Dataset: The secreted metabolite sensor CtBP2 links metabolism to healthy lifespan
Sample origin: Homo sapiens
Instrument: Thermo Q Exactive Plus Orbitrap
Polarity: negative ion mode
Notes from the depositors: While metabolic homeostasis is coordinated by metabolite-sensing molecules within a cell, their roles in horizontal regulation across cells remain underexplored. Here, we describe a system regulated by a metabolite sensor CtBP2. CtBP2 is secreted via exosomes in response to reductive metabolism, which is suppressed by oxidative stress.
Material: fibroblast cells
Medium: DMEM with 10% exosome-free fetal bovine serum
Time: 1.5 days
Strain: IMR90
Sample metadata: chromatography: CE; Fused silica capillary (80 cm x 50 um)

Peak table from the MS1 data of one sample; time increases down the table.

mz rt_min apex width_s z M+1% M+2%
434.851 3.32 5.5e3 8 - - -
532.828 3.32 5.2e3 10 - - -
78.959 3.33 3.5e5 3 - - -
216.928 3.34 2.0e4 34 - - -
76.970 3.37 1.5e4 4 - - -
108.996 3.38 3.2e4 9 - - -
510.846 3.40 9.6e3 17 - - -
608.823 3.40 6.4e3 11 - - -
176.936 3.41 2.6e4 9 - - -
76.970 3.41 1.5e4 3 - - -
94.981 3.42 3.7e4 5 - - -
556.002 3.45 1.8e4 195 1 13 -
76.970 3.45 1.4e4 2 - - -
174.947 3.47 3.3e4 6 - - -
141.017 3.49 4.0e4 8 - - -
352.890 3.50 5.6e3 23 - - -
174.947 3.51 3.2e4 9 - - -
108.996 3.51 3.1e4 6 - - -
73.029 3.51 1.0e4 42 - - -
314.905 3.53 1.1e4 29 - - -
76.970 3.54 1.5e4 6 - - -
510.859 3.57 8.6e3 20 - - -
608.836 3.57 6.0e3 16 - - -
75.562 3.57 1.8e4 26 - - -
409.145 3.58 4.8e3 22 - - -
555.994 3.59 6.0e3 12 - - -
414.845 3.61 5.3e3 16 - - -
412.882 3.63 1.2e4 23 - - -
141.017 3.64 3.0e4 7 1 6 -
176.936 3.64 2.8e4 16 - - -
76.970 3.64 1.5e4 8 - - -
292.923 3.64 1.0e5 23 - - -
488.877 3.64 2.0e4 19 - - -
586.854 3.64 1.0e4 17 - - -
98.974 3.64 6.1e3 32 - - -
390.900 3.65 4.8e4 21 - - -
236.903 3.65 1.2e4 22 - - -
428.856 3.65 5.3e3 22 - - -
94.981 3.67 3.9e4 18 - - -
108.996 3.68 3.2e4 10 - - -
78.960 3.69 5.4e3 10 - - -
512.822 3.70 1.7e4 17 - - -
254.913 3.70 7.6e3 23 - - -
610.799 3.70 1.9e4 14 - - -
76.970 3.70 1.4e4 2 - - -
334.879 3.70 1.4e4 21 - - -
432.856 3.70 6.7e3 20 - - -
96.960 3.70 6.3e3 4 - - -
243.075 3.73 2.2e5 2 1 7 -
146.101 3.73 1.5e5 2 1 6 -
291.204 3.73 8.4e4 2 - - -
682.015 3.73 4.4e4 3 - - -
313.185 3.73 2.5e4 2 - - -
145.095 3.73 1.6e4 2 - - -
683.111 3.73 1.4e4 2 - - -
281.031 3.73 1.3e4 2 - - -
98.974 3.73 6.0e3 10 - - -
241.086 3.74 4.5e4 2 - - -
265.057 3.74 3.3e4 2 - - -
227.101 3.74 7.7e3 2 - - -
363.033 3.74 7.3e3 2 - - -
537.005 3.74 6.0e3 3 - - -
229.080 3.74 5.4e3 2 - - -
159.114 3.75 1.1e5 2 1 7 -
257.091 3.75 8.6e3 2 - - -
76.970 3.76 1.4e4 3 - - -
634.982 3.77 5.8e3 2 - - -
174.947 3.77 3.7e4 26 - - -
488.877 3.77 9.8e3 2 - - -
236.903 3.77 9.5e3 2 - - -
265.113 3.78 1.0e4 2 - - -
271.081 3.79 1.9e5 3 1 6 -
445.192 3.79 1.3e5 2 1 13 -
347.216 3.79 1.1e5 2 - - -
543.169 3.79 8.7e4 2 1 11 -
369.058 3.79 6.0e4 3 1 8 -
641.146 3.79 3.9e4 2 - - -
156.078 3.79 1.3e4 2 - - -
174.101 3.79 1.3e4 2 - - -
325.134 3.79 1.3e4 2 - - -
132.086 3.79 9.6e3 2 - - -
269.092 3.79 9.1e3 2 - - -
255.107 3.79 6.1e3 2 - - -
467.035 3.80 5.0e4 3 - - -
565.011 3.81 1.7e4 4 - - -
662.988 3.81 1.1e4 4 - - -
75.562 3.82 1.8e4 9 - - -
304.188 3.83 1.4e4 2 - - -
342.143 3.83 9.9e3 2 - - -
230.151 3.83 9.0e3 2 - - -
176.936 3.84 2.7e4 4 - - -
76.970 3.84 1.6e4 5 - - -
334.879 3.86 1.2e4 4 - - -
254.913 3.86 6.8e3 5 - - -
432.856 3.87 6.5e3 4 - - -
108.996 3.88 3.4e4 9 - - -
76.970 3.88 1.5e4 5 - - -
73.029 3.88 1.1e4 74 - - -
201.136 3.89 7.9e3 2 - - -
696.030 3.89 7.5e3 2 - - -
